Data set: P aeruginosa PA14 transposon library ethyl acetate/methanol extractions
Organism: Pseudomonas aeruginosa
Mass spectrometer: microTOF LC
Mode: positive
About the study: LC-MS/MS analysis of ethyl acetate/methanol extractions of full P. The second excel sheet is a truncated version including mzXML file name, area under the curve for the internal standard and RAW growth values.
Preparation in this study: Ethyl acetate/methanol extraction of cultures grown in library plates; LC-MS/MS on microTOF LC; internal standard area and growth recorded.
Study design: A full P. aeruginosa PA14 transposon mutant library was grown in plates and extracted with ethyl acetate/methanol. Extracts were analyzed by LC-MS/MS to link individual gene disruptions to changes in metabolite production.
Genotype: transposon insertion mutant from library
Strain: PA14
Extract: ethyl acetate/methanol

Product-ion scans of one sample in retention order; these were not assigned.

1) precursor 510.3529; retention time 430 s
BEGIN PEAKS
{466.263, 100}
{226.057, 88}
{510.346, 88}
{227.066, 21}
{467.262, 18}
{299.087, 16}
{367.152, 13}
{409.194, 12}
{494.254, 11}
{381.159, 10}
{353.131, 10}
{195.094, 9}
{479.233, 9}
{423.204, 9}
{228.065, 9}
{451.239, 7}
{368.156, 6}
{300.088, 6}
{437.222, 6}
{395.177, 5}
{424.212, 5}
{252.079, 5}
END PEAKS

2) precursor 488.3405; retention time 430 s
BEGIN PEAKS
{485.385, 100}
{133.080, 75}
{453.336, 70}
{449.282, 66}
{174.028, 60}
{486.478, 58}
{269.158, 53}
{271.159, 53}
{245.155, 51}
{345.283, 47}
{419.220, 45}
{421.241, 45}
{330.150, 43}
{363.204, 43}
{177.110, 42}
{425.363, 42}
{486.367, 42}
{309.251, 40}
{447.276, 40}
{323.157, 38}
{362.209, 38}
{427.363, 38}
END PEAKS

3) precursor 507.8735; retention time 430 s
BEGIN PEAKS
{466.264, 100}
{299.090, 64}
{133.087, 53}
{144.073, 51}
{437.229, 50}
{323.272, 47}
{467.256, 46}
{97.100, 41}
{255.226, 40}
{505.333, 40}
{135.102, 38}
{353.123, 38}
{225.046, 37}
{284.169, 37}
{89.059, 36}
{253.050, 36}
{339.116, 36}
{171.139, 35}
{226.051, 35}
{167.111, 34}
{331.112, 34}
{444.356, 34}
END PEAKS

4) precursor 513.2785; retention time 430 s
BEGIN PEAKS
{466.263, 100}
{226.056, 70}
{227.061, 36}
{467.266, 29}
{510.843, 28}
{510.339, 23}
{299.089, 18}
{353.133, 18}
{494.256, 18}
{367.143, 13}
{451.243, 12}
{511.344, 12}
{182.083, 11}
{424.214, 11}
{381.162, 10}
{395.176, 9}
{409.201, 9}
{423.207, 8}
{354.129, 8}
{437.215, 7}
{468.267, 7}
{195.095, 7}
END PEAKS

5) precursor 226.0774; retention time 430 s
BEGIN PEAKS
{180.069, 100}
{179.060, 56}
{207.052, 14}
{181.072, 11}
{212.058, 9}
{213.057, 8}
{120.041, 5}
{159.069, 5}
{197.086, 5}
{208.062, 4}
{154.061, 4}
{199.123, 4}
{198.076, 4}
{210.118, 3}
{170.040, 3}
END PEAKS

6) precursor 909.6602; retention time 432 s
BEGIN PEAKS
{909.653, 100}
{286.180, 94}
{288.198, 82}
{287.188, 9}
{289.203, 8}
{469.354, 4}
{643.294, 3}
{165.984, 3}
{387.392, 3}
{447.789, 3}
END PEAKS

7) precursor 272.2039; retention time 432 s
BEGIN PEAKS
{272.204, 100}
{159.069, 54}
{184.075, 47}
{270.189, 43}
{175.064, 25}
{185.083, 21}
{173.082, 14}
{172.076, 14}
{186.088, 6}
{146.058, 6}
{162.058, 5}
{158.066, 5}
{174.096, 5}
{189.081, 5}
{157.090, 5}
{199.096, 5}
{160.076, 4}
{202.084, 4}
END PEAKS

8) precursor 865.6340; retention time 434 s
BEGIN PEAKS
{244.163, 100}
{177.111, 62}
{447.304, 54}
{133.080, 53}
{495.301, 50}
{393.293, 48}
{263.179, 35}
{167.111, 30}
{477.289, 30}
{414.234, 29}
{496.312, 29}
{709.440, 29}
{272.210, 28}
{291.904, 27}
{476.404, 27}
{678.978, 27}
{218.092, 26}
{832.265, 26}
{167.185, 25}
{342.345, 25}
{612.920, 25}
{542.169, 24}
END PEAKS

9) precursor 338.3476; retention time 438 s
BEGIN PEAKS
{149.131, 100}
{163.150, 77}
{205.196, 46}
{97.101, 45}
{153.123, 45}
{303.308, 45}
{100.076, 38}
{135.116, 34}
{83.086, 34}
{142.123, 34}
{321.319, 33}
{85.063, 32}
{296.333, 30}
{107.085, 29}
{109.101, 25}
{69.069, 23}
{195.168, 23}
{114.095, 22}
{191.176, 22}
{125.100, 21}
{150.131, 21}
{121.104, 19}
END PEAKS

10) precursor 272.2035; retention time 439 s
BEGIN PEAKS
{272.200, 100}
{159.066, 31}
{270.185, 30}
{184.076, 30}
{185.081, 28}
{175.062, 23}
{172.075, 21}
{146.057, 8}
{160.072, 8}
{188.071, 7}
{186.083, 6}
{183.064, 6}
{173.088, 5}
{168.084, 4}
{198.093, 4}
{174.054, 3}
{189.081, 2}
{190.081, 2}
{256.174, 2}
{203.082, 2}
{231.916, 2}
{143.077, 2}
END PEAKS

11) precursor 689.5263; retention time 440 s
BEGIN PEAKS
{689.517, 100}
{288.192, 5}
{260.159, 4}
{286.188, 3}
{469.368, 3}
{175.039, 2}
{467.313, 2}
{687.475, 2}
{291.088, 2}
{299.224, 2}
{353.253, 2}
{134.089, 2}
{202.085, 2}
{295.268, 2}
{147.062, 2}
{469.092, 2}
{532.315, 2}
{266.249, 2}
{271.191, 2}
{300.173, 2}
{622.425, 2}
{641.186, 2}
END PEAKS

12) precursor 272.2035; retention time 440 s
BEGIN PEAKS
{272.201, 100}
{270.183, 53}
{159.068, 42}
{184.077, 25}
{185.083, 23}
{175.058, 12}
{160.069, 12}
{172.077, 10}
{173.080, 6}
{198.090, 4}
{188.069, 4}
{168.070, 4}
{158.054, 3}
{258.147, 3}
{130.064, 3}
{147.054, 3}
{186.084, 3}
{187.096, 3}
{189.075, 3}
{145.051, 2}
{259.183, 2}
{197.078, 2}
END PEAKS

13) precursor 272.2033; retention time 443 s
BEGIN PEAKS
{272.200, 100}
{270.185, 47}
{159.068, 44}
{184.075, 33}
{185.080, 17}
{172.075, 16}
{175.062, 13}
{186.079, 12}
{173.078, 12}
{188.067, 8}
{160.076, 7}
{158.064, 5}
{198.097, 5}
{147.064, 4}
{130.068, 3}
{145.051, 3}
{242.150, 3}
{224.225, 3}
{177.043, 3}
{213.132, 3}
{228.136, 3}
{176.052, 2}
END PEAKS

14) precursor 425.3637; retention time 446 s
BEGIN PEAKS
{423.325, 100}
{407.299, 11}
{408.292, 6}
{349.203, 5}
{86.059, 4}
{219.176, 4}
{395.325, 3}
END PEAKS

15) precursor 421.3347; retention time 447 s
BEGIN PEAKS
{407.291, 100}
{149.024, 37}
{377.259, 28}
{229.186, 24}
{222.149, 21}
{253.123, 20}
{375.306, 20}
{178.164, 19}
{264.111, 19}
{325.212, 19}
{351.064, 19}
{408.304, 19}
{165.033, 18}
{377.123, 17}
{391.265, 17}
{253.011, 16}
{264.193, 16}
{419.369, 14}
END PEAKS

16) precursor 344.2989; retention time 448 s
BEGIN PEAKS
{344.295, 100}
{328.265, 24}
{329.265, 9}
{314.253, 4}
{244.168, 3}
{342.317, 2}
{158.090, 2}
{342.239, 2}
{240.230, 2}
{229.152, 1}
{330.280, 1}
{175.056, 1}
{341.303, 1}
{248.178, 1}
{246.174, 1}
{233.164, 1}
{316.172, 1}
END PEAKS

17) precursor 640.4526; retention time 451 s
BEGIN PEAKS
{122.095, 100}
{363.173, 48}
{251.047, 30}
{300.194, 25}
{419.231, 23}
{296.330, 21}
{123.098, 18}
{246.143, 17}
{170.090, 16}
{474.212, 16}
{601.406, 15}
{427.231, 14}
{553.385, 14}
{563.341, 14}
{482.282, 13}
{597.956, 13}
{411.128, 12}
{415.287, 12}
{637.477, 12}
{297.263, 12}
{637.139, 12}
{638.459, 11}
END PEAKS

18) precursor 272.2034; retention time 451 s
BEGIN PEAKS
{272.203, 100}
{270.187, 44}
{159.066, 34}
{172.072, 21}
{186.085, 16}
{184.073, 14}
{198.090, 12}
{185.083, 11}
{175.064, 10}
{173.078, 9}
{158.060, 7}
{200.100, 6}
{188.079, 5}
{254.198, 5}
{147.069, 5}
{168.076, 5}
{146.060, 5}
{202.084, 5}
{196.076, 5}
{256.102, 4}
{189.080, 4}
{160.059, 4}
END PEAKS

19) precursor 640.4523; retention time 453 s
BEGIN PEAKS
{173.155, 100}
{200.168, 77}
{363.180, 64}
{182.116, 61}
{638.510, 59}
{301.123, 57}
{295.245, 55}
{324.178, 55}
{329.120, 50}
{308.109, 48}
{425.363, 48}
{384.324, 45}
{418.359, 43}
{441.418, 43}
{637.450, 39}
END PEAKS

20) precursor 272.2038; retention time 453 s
BEGIN PEAKS
{272.201, 100}
{159.069, 38}
{270.188, 31}
{185.077, 25}
{184.073, 22}
{172.077, 12}
{168.082, 10}
{175.062, 10}
{186.098, 7}
{160.071, 6}
{159.866, 4}
{174.079, 4}
{198.099, 4}
{189.083, 3}
{268.197, 3}
{156.077, 3}
{196.112, 3}
{119.079, 3}
{200.069, 2}
{224.148, 2}
{202.084, 2}
{188.070, 2}
END PEAKS

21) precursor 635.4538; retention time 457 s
BEGIN PEAKS
{635.446, 100}
{574.641, 8}
{222.140, 7}
{385.213, 7}
{633.433, 7}
{203.137, 7}
{286.194, 7}
{204.101, 7}
{264.080, 7}
{631.924, 7}
{361.095, 6}
{548.362, 6}
{567.452, 6}
{632.585, 6}
{382.229, 6}
{594.396, 6}
{405.156, 5}
{326.318, 5}
{509.293, 4}
END PEAKS

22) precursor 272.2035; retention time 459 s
BEGIN PEAKS
{272.202, 100}
{270.186, 32}
{172.076, 20}
{159.069, 19}
{184.077, 15}
{185.086, 13}
{175.066, 12}
{198.091, 9}
{173.079, 6}
{168.080, 5}
{174.054, 4}
{186.087, 4}
{182.101, 3}
{145.036, 3}
{187.097, 3}
{234.818, 3}
{270.300, 3}
{160.072, 3}
{147.067, 3}
{183.077, 3}
{202.085, 3}
{169.078, 2}
END PEAKS

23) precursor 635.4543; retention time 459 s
BEGIN PEAKS
{635.450, 100}
{509.291, 14}
{354.332, 10}
{147.070, 8}
{379.306, 8}
{145.097, 8}
{633.533, 8}
{236.099, 7}
{111.040, 7}
{255.227, 7}
{395.362, 7}
{363.260, 7}
{493.166, 7}
{495.433, 7}
{631.411, 6}
{208.164, 6}
{455.307, 6}
{617.411, 5}
{599.707, 5}
END PEAKS

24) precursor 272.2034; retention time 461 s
BEGIN PEAKS
{272.202, 100}
{270.186, 45}
{159.067, 39}
{185.083, 30}
{172.078, 27}
{184.077, 16}
{168.076, 14}
{173.079, 11}
{175.060, 8}
{198.087, 8}
{188.074, 7}
{186.062, 7}
{147.069, 4}
{213.141, 3}
{156.080, 3}
{160.063, 3}
{162.058, 3}
{158.066, 3}
END PEAKS

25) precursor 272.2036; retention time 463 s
BEGIN PEAKS
{272.203, 100}
{270.185, 69}
{184.076, 38}
{159.067, 25}
{172.073, 17}
{185.081, 14}
{186.088, 11}
{188.074, 10}
{175.061, 8}
{212.109, 7}
{173.079, 7}
{176.069, 6}
{174.095, 5}
{198.081, 5}
{199.103, 5}
{200.105, 5}
{130.060, 4}
{144.078, 4}
{270.310, 4}
{160.069, 4}
{162.058, 4}
{155.147, 4}
END PEAKS

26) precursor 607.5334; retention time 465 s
BEGIN PEAKS
{607.525, 100}
{605.404, 15}
{508.341, 11}
{263.190, 9}
{437.290, 8}
{229.158, 8}
{455.320, 7}
{149.047, 7}
{563.358, 7}
{173.071, 6}
{247.115, 6}
{198.126, 6}
{539.308, 6}
{326.317, 6}
{353.229, 6}
{367.200, 6}
{605.141, 4}
END PEAKS

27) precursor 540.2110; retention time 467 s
BEGIN PEAKS
{172.117, 100}
{116.054, 26}
{372.018, 8}
{173.118, 7}
{337.112, 6}
{174.119, 6}
{249.133, 5}
{258.157, 5}
{247.111, 5}
{335.112, 5}
{249.848, 4}
{286.029, 4}
{204.088, 4}
{373.025, 4}
{447.317, 4}
{537.340, 3}
{137.006, 3}
{498.274, 3}
{117.057, 3}
{211.822, 3}
END PEAKS

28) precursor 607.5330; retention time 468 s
BEGIN PEAKS
{607.524, 100}
{172.117, 17}
{301.201, 10}
{116.052, 9}
{178.088, 9}
{283.268, 9}
{371.230, 9}
{107.959, 8}
{188.940, 8}
{563.373, 7}
{245.175, 7}
{227.078, 6}
{273.168, 6}
{280.283, 6}
{199.069, 6}
{272.201, 6}
{309.263, 6}
{605.142, 6}
{434.018, 6}
{556.811, 6}
{542.110, 5}
{253.235, 5}
END PEAKS

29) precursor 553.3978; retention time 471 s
BEGIN PEAKS
{313.183, 100}
{314.185, 16}
{263.199, 9}
{315.179, 5}
{550.629, 3}
END PEAKS

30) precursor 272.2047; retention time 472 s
BEGIN PEAKS
{272.202, 100}
{270.187, 39}
{159.069, 33}
{184.077, 19}
{172.078, 11}
{185.085, 7}
{173.082, 6}
{199.094, 6}
{198.085, 4}
{171.106, 4}
{161.920, 4}
{154.061, 4}
{168.093, 4}
{175.066, 4}
{170.057, 3}
{186.052, 3}
{188.065, 3}
{176.061, 3}
{158.050, 2}
{189.090, 2}
{146.062, 2}
END PEAKS

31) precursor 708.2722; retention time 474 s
BEGIN PEAKS
{667.238, 100}
{669.234, 44}
{668.241, 39}
{651.208, 14}
{433.123, 10}
{670.238, 10}
{652.209, 9}
{317.041, 7}
{383.079, 7}
{335.072, 6}
{685.261, 6}
{299.021, 5}
{653.199, 5}
{333.065, 5}
{385.080, 5}
{415.106, 4}
{435.118, 4}
{671.224, 4}
{461.069, 4}
{595.160, 4}
{315.053, 4}
{477.152, 4}
END PEAKS

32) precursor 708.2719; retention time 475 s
BEGIN PEAKS
{667.234, 100}
{668.242, 54}
{669.233, 30}
{433.120, 17}
{651.198, 16}
{383.082, 15}
{670.239, 13}
{319.035, 11}
{317.035, 9}
{595.151, 8}
{260.166, 8}
{435.111, 8}
{667.454, 8}
{671.204, 8}
{265.100, 7}
{286.176, 7}
{574.257, 7}
{337.206, 7}
{597.138, 7}
{201.125, 6}
{322.157, 6}
{108.078, 6}
END PEAKS

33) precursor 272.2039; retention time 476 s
BEGIN PEAKS
{272.202, 100}
{270.188, 49}
{159.067, 38}
{184.077, 25}
{172.076, 25}
{185.084, 17}
{186.056, 16}
{160.074, 13}
{175.065, 11}
{147.068, 10}
{171.106, 8}
{256.138, 6}
{182.099, 5}
{157.090, 5}
{168.110, 5}
{214.119, 5}
{201.089, 4}
{212.137, 4}
{169.090, 4}
END PEAKS

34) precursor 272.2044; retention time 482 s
BEGIN PEAKS
{270.186, 100}
{159.068, 95}
{184.076, 52}
{160.070, 42}
{172.075, 35}
{185.079, 23}
{186.086, 19}
{175.064, 17}
{198.054, 13}
{158.066, 12}
{174.053, 11}
{176.069, 10}
{146.066, 10}
{214.091, 9}
{173.083, 9}
{171.097, 8}
{145.051, 8}
{168.088, 7}
END PEAKS

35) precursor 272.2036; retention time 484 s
BEGIN PEAKS
{272.202, 100}
{159.066, 32}
{270.185, 24}
{172.076, 20}
{184.072, 19}
{185.081, 18}
{175.061, 12}
{147.072, 10}
{188.068, 8}
{183.073, 5}
{144.078, 5}
{146.066, 5}
{161.077, 5}
{68.015, 5}
{176.069, 5}
{212.063, 4}
{219.129, 4}
{186.086, 4}
{198.099, 4}
{166.074, 4}
{160.072, 4}
{168.081, 3}
END PEAKS

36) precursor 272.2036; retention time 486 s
BEGIN PEAKS
{272.201, 100}
{159.067, 61}
{184.075, 53}
{270.184, 36}
{172.077, 18}
{185.082, 13}
{168.077, 9}
{186.088, 6}
{188.072, 6}
{270.322, 5}
{173.082, 5}
{214.129, 4}
{161.078, 4}
{154.068, 4}
{212.054, 4}
{130.061, 4}
{158.058, 4}
{160.072, 4}
{254.199, 3}
{202.085, 3}
{210.119, 3}
{148.876, 3}
END PEAKS

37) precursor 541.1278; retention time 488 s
BEGIN PEAKS
{539.295, 100}
{301.056, 87}
{272.210, 63}
{300.059, 63}
{283.267, 57}
{207.025, 56}
{287.168, 51}
{241.087, 49}
{231.052, 48}
{284.035, 48}
{282.281, 46}
{94.066, 40}
{539.456, 40}
{260.168, 38}
{435.041, 38}
{167.053, 35}
{168.060, 35}
{284.277, 35}
{289.209, 35}
{498.302, 35}
{245.185, 33}
{282.057, 33}
END PEAKS

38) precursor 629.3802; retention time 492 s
BEGIN PEAKS
{629.373, 100}
{627.338, 12}
{200.159, 10}
{397.187, 10}
{239.085, 8}
{242.110, 7}
{301.145, 7}
{396.273, 7}
{585.399, 6}
{523.483, 5}
END PEAKS

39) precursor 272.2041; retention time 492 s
BEGIN PEAKS
{270.182, 100}
{184.070, 99}
{159.069, 94}
{172.075, 73}
{185.083, 36}
{160.072, 33}
{186.068, 32}
{270.319, 24}
{132.074, 17}
{175.058, 17}
{155.067, 16}
{198.082, 13}
{201.085, 13}
{158.058, 11}
{199.127, 11}
{176.069, 10}
{168.083, 9}
END PEAKS

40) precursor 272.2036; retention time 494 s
BEGIN PEAKS
{272.203, 100}
{270.185, 56}
{159.069, 49}
{184.077, 25}
{172.079, 21}
{173.079, 20}
{160.068, 13}
{186.062, 9}
{185.082, 8}
{175.056, 8}
{198.090, 7}
{147.066, 6}
{187.061, 5}
{166.066, 5}
{162.054, 5}
{132.082, 4}
{183.064, 4}
{202.102, 4}
END PEAKS

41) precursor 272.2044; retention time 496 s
BEGIN PEAKS
{272.202, 100}
{159.070, 34}
{270.189, 31}
{184.077, 17}
{172.075, 15}
{186.093, 11}
{173.080, 7}
{185.089, 7}
{160.074, 7}
{188.068, 5}
{228.165, 4}
{231.189, 4}
{144.047, 4}
{156.173, 3}
{158.063, 3}
{183.064, 3}
END PEAKS

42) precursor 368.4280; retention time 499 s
BEGIN PEAKS
{368.427, 100}
{268.153, 9}
{268.266, 9}
{366.297, 9}
{156.173, 9}
{324.344, 8}
{282.281, 7}
{284.298, 7}
{102.126, 6}
END PEAKS

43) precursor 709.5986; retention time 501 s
BEGIN PEAKS
{122.098, 100}
{709.593, 73}
{260.168, 51}
{123.096, 27}
{530.371, 23}
{586.437, 21}
{283.267, 14}
{695.973, 13}
{474.307, 12}
{261.167, 12}
{574.410, 10}
{227.953, 10}
{475.302, 10}
{157.082, 9}
{539.397, 9}
{249.173, 8}
{339.951, 8}
{177.136, 8}
{310.317, 8}
{667.228, 8}
{124.094, 7}
{289.133, 7}
END PEAKS

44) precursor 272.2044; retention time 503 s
BEGIN PEAKS
{270.183, 100}
{159.067, 86}
{184.076, 77}
{172.077, 64}
{186.088, 36}
{185.081, 33}
{173.080, 23}
{175.068, 16}
{257.134, 13}
{147.059, 12}
{199.061, 11}
{226.119, 11}
{256.297, 11}
{145.051, 10}
{168.077, 10}
{162.050, 10}
{167.062, 9}
{176.069, 9}
{198.090, 9}
{170.066, 8}
{189.072, 8}
{144.024, 8}
END PEAKS

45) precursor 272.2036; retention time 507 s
BEGIN PEAKS
{272.201, 100}
{270.187, 40}
{184.076, 30}
{159.068, 21}
{160.077, 17}
{185.078, 16}
{172.081, 10}
{186.087, 7}
{173.088, 5}
{175.064, 5}
{187.092, 4}
{188.065, 3}
{168.085, 2}
{147.100, 2}
END PEAKS

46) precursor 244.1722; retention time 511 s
BEGIN PEAKS
{242.150, 100}
{184.074, 77}
{188.074, 70}
{159.074, 68}
{146.066, 50}
END PEAKS
